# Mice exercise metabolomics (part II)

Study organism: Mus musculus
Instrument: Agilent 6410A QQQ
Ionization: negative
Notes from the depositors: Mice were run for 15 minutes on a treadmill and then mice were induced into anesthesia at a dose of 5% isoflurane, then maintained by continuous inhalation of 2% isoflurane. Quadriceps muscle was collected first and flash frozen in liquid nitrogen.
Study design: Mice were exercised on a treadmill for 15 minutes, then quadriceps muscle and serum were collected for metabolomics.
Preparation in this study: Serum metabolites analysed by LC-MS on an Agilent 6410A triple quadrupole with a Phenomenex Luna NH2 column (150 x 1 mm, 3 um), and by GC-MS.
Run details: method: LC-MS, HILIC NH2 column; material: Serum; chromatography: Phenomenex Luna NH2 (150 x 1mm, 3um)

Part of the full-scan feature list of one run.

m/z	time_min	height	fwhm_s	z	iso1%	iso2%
233.002	0.24	2.3e3	15	-	-	-
233.045	0.24	1.9e3	42	-	-	-
210.934	0.47	1.9e3	98	-	-	-
176.050	0.54	3.9e3	11	-	-	-
256.239	0.59	2.1e3	77	-	-	-
233.004	1.36	2.6e3	81	-	-	-
271.090	1.41	1.8e3	97	-	-	-
232.926	1.46	2.2e3	22	-	-	-
193.057	1.49	4.1e3	109	-	-	-
165.043	1.57	7.3e3	11	1	16	10
223.032	1.57	6.5e3	11	-	-	-
869.186	1.57	2.4e3	11	1	58	51
941.205	1.57	2.0e3	9	1	86	108
867.187	1.57	1.9e3	10	-	-	-
313.081	1.59	6.1e3	13	1	32	29
793.168	1.59	2.2e3	10	1	64	91
239.063	1.61	8.7e3	10	1	24	-
435.289	1.61	3.9e3	7	1	26	31
297.050	1.61	2.5e3	11	-	-	-
417.075	1.64	2.3e3	89	-	-	-
417.324	1.66	6.7e3	7	1	25	-
256.240	1.66	1.9e3	22	-	-	-
232.925	1.69	2.0e3	8	-	-	-
233.049	1.76	2.7e3	8	-	-	-
345.094	1.77	4.4e3	11	1	22	43
339.039	1.77	3.0e3	13	1	20	39
233.005	1.77	2.9e3	24	-	-	-
388.139	1.77	1.8e3	12	-	-	-
274.056	1.79	4.6e3	12	1	18	43
331.111	1.79	2.7e3	11	-	-	-
233.046	1.79	2.6e3	69	-	-	-
122.970	1.79	2.3e3	25	-	-	-
330.085	1.79	1.8e3	10	-	-	-
249.042	1.81	8.7e3	13	1	14	-
325.022	1.81	4.8e3	12	1	24	51
487.293	1.81	2.2e3	9	-	-	-
288.071	1.81	1.9e3	13	-	-	-
286.916	1.82	1.9e3	21	-	-	-
248.049	1.84	2.7e3	12	-	-	-
470.259	1.84	1.9e3	14	1	43	62
